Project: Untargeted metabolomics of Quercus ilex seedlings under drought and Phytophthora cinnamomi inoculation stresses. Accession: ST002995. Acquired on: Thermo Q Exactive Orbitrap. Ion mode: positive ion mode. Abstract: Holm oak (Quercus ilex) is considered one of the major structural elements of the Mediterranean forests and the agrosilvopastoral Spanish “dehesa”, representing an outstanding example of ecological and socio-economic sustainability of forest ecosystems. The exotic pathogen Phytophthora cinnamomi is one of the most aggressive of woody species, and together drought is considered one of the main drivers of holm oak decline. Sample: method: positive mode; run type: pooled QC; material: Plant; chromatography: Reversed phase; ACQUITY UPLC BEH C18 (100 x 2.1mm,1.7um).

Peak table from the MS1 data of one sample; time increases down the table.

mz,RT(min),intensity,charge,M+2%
455.3510,10.27,9.9e5,-,-
336.3100,10.27,9.5e5,-,-
385.2917,10.29,8.2e6,1,-
497.3593,10.29,5.2e6,1,-
312.3619,10.29,4.3e6,1,-
380.3365,10.29,2.1e6,-,-
273.1668,10.29,1.0e6,-,-
363.3101,10.29,9.5e5,-,-
429.3178,10.30,8.6e6,1,-
473.3441,10.30,5.2e6,1,-
517.3702,10.30,2.6e6,-,-
468.3886,10.30,2.6e6,-,-
353.2672,10.30,2.5e6,-,-
424.3626,10.30,1.9e6,-,-
561.3966,10.30,1.8e6,1,-
194.1148,10.31,8.0e6,-,-
285.2897,10.31,3.8e6,-,-
187.1326,10.31,3.0e6,-,-
368.2190,10.31,2.9e6,-,-
512.4149,10.31,2.8e6,1,-
109.1010,10.31,2.4e6,-,-
556.4411,10.31,1.6e6,-,-
600.4670,10.31,9.4e5,-,-
292.2032,10.33,6.8e6,1,-
237.2210,10.33,3.8e6,-,-
344.2166,10.33,2.7e6,-,-
554.3808,10.33,1.3e6,-,-
104.1068,10.34,3.3e6,-,-
284.3305,10.34,1.3e6,-,-
409.2661,10.34,9.2e5,-,-
270.3152,10.35,4.2e6,-,-
333.2395,10.35,3.3e6,1,-
313.1769,10.35,3.3e6,-,-
277.2134,10.35,2.2e6,-,-
329.2444,10.35,1.3e6,-,-
469.3283,10.35,1.1e6,-,-
325.2344,10.37,8.5e6,-,-
353.2679,10.37,6.4e6,1,-
370.2946,10.37,3.9e6,-,-
391.2240,10.37,2.7e6,-,-
367.2813,10.37,2.6e6,-,-
437.2204,10.37,2.4e6,-,-
430.3884,10.38,5.2e6,-,-
253.2134,10.38,4.8e6,-,-
376.3181,10.39,6.3e6,1,-
374.3023,10.39,5.4e6,1,-
336.3256,10.39,2.1e6,-,-
745.4121,10.39,1.7e6,-,-
352.3206,10.39,1.4e6,-,-
315.2526,10.41,3.4e6,1,-
275.2577,10.41,3.4e6,-,-
335.2552,10.41,3.2e6,1,-
429.3179,10.42,8.2e6,1,-
677.3710,10.42,7.8e6,-,-
497.3593,10.42,6.8e6,1,-
473.3441,10.42,5.0e6,1,-
517.3702,10.42,2.5e6,-,-
424.3625,10.42,1.9e6,-,-
331.2837,10.42,1.8e6,-,-
561.3965,10.42,1.7e6,-,-
512.4148,10.42,1.6e6,-,-
468.3887,10.42,1.5e6,-,-
465.2816,10.42,1.3e6,-,-
505.2529,10.42,1.3e6,-,-
605.4225,10.42,1.1e6,-,-
439.3565,10.42,8.9e5,-,-
553.2551,10.43,1.4e6,-,-
548.2998,10.43,9.3e5,-,-
357.2031,10.45,4.8e6,-,-
309.2394,10.45,1.6e6,-,-
335.2209,10.45,1.3e6,-,-
267.2289,10.45,1.3e6,-,-
425.3770,10.46,6.0e6,-,-
370.2321,10.47,7.8e6,-,-
245.2258,10.47,4.2e6,-,-
348.3003,10.47,4.1e6,-,-
311.3053,10.47,3.9e6,-,-
348.2378,10.47,3.7e6,-,-
325.3205,10.47,2.6e6,-,-
339.3367,10.47,2.6e6,-,-
432.2026,10.47,2.4e6,-,-
580.3962,10.47,2.1e6,-,-
323.3045,10.47,1.8e6,-,-
75.5601,10.47,1.7e6,-,-
184.1693,10.47,1.6e6,-,-
198.1850,10.47,1.5e6,-,-
109.1009,10.47,1.1e6,-,-
311.2550,10.49,8.2e6,1,-
829.5058,10.49,3.1e6,-,-
93.0544,10.49,1.3e6,-,-
487.3596,10.50,9.5e6,1,-
522.3546,10.50,5.2e6,-,-
531.3857,10.50,4.7e6,1,-
394.3520,10.50,4.5e6,1,-
277.2133,10.50,3.8e6,-,-
280.6545,10.50,3.6e6,-,-
351.2497,10.50,3.1e6,-,-
544.3365,10.50,2.8e6,-,-
575.4119,10.50,2.6e6,1,-
350.3258,10.50,2.3e6,-,-
339.2500,10.50,2.1e6,-,-
377.3254,10.50,2.0e6,-,-
570.4565,10.50,1.8e6,1,-
619.4380,10.50,1.5e6,1,-
151.0961,10.50,1.3e6,-,-
614.4827,10.50,9.5e5,-,-
421.3516,10.50,9.4e5,-,-
377.2656,10.51,6.9e6,-,-
482.4042,10.51,3.9e6,1,-
438.3781,10.51,3.5e6,1,-
497.3596,10.51,2.9e6,-,-
526.4304,10.51,2.7e6,1,-
326.2451,10.51,2.2e6,1,-
497.3408,10.51,2.0e6,-,-
349.2706,10.53,5.6e6,-,-
501.3542,10.53,4.8e6,1,-
616.5268,10.53,2.4e6,-,-
399.2411,10.54,7.6e6,-,-
439.3563,10.54,7.3e6,1,-
353.2446,10.54,6.5e6,1,8
315.2889,10.54,6.4e6,-,-
383.3261,10.54,5.0e6,1,-
405.2581,10.54,4.4e6,-,-
265.2522,10.54,4.0e6,-,-
325.2345,10.54,1.5e6,-,-
306.2190,10.54,1.5e6,-,-
346.3310,10.54,1.5e6,-,-
615.4222,10.54,1.5e6,-,-
441.3721,10.55,8.8e6,1,-
423.3613,10.55,2.4e6,-,-
543.3351,10.55,9.7e5,-,-
337.3066,10.56,9.0e6,-,-
541.3337,10.56,3.8e6,-,-
441.2816,10.56,1.8e6,1,-
467.3488,10.56,9.0e5,-,-
339.2500,10.58,3.1e6,-,-
301.2134,10.58,2.2e6,-,-
323.1952,10.59,8.8e6,-,-
104.1068,10.59,6.0e6,-,-
522.3545,10.59,4.0e6,-,-
363.1837,10.59,3.7e6,-,-
544.3365,10.59,2.5e6,-,-
280.6544,10.59,2.2e6,-,-
365.2656,10.59,1.1e6,-,-
383.2761,10.59,8.7e5,-,-
497.3592,10.60,2.5e6,-,-
328.2605,10.62,7.8e6,1,-
306.2786,10.62,2.6e6,1,-
479.3487,10.63,6.2e6,1,-
541.3348,10.63,3.6e6,-,-
501.3304,10.63,1.1e6,-,-
340.2153,10.64,9.1e6,-,-
294.2189,10.64,5.0e6,1,-
207.1740,10.64,3.4e6,-,-
191.1790,10.64,2.6e6,-,-
476.4088,10.64,1.7e6,-,-
217.1947,10.64,1.1e6,-,-
457.3667,10.66,2.4e6,1,-
316.2606,10.66,8.8e5,-,-
423.3613,10.67,7.2e6,1,-
543.3348,10.67,5.8e6,1,-
376.3179,10.67,4.3e6,-,-
497.3385,10.67,1.4e6,-,-
325.2709,10.68,5.1e6,1,-
533.2841,10.68,1.9e6,-,-
369.2967,10.70,9.3e6,1,-
413.3229,10.70,8.2e6,1,-
457.3491,10.70,6.0e6,1,-
501.3752,10.70,2.8e6,-,-
545.4013,10.70,1.7e6,-,-
408.3676,10.70,1.6e6,-,-
303.2312,10.70,1.3e6,-,-
452.3934,10.70,1.3e6,-,-
496.4201,10.70,1.2e6,-,-
364.3413,10.70,1.2e6,-,-
589.4273,10.70,1.0e6,-,-
540.4459,10.70,9.9e5,-,-
268.2633,10.71,5.0e6,-,-
313.3203,10.72,6.2e6,-,-
341.3523,10.72,4.9e6,-,-
350.2531,10.72,4.3e6,-,-
440.2352,10.72,4.3e6,-,-
434.2182,10.72,4.1e6,-,-
382.2790,10.72,4.0e6,-,-
382.2026,10.72,3.7e6,1,-
327.3358,10.72,3.7e6,-,-
247.2416,10.72,3.7e6,-,-
76.0639,10.72,3.5e6,-,-
325.3211,10.72,3.3e6,-,-
70.5685,10.72,3.2e6,-,-
582.4120,10.72,1.9e6,1,-
502.2055,10.72,1.8e6,-,-
361.2337,10.72,1.8e6,-,-
356.2794,10.72,1.4e6,-,-
350.3156,10.72,1.3e6,-,-
399.2423,10.72,1.1e6,-,-
79.0752,10.74,3.4e6,-,-
485.3593,10.75,3.5e6,-,-
368.4243,10.79,1.1e6,-,-
249.1844,10.80,9.4e5,-,-
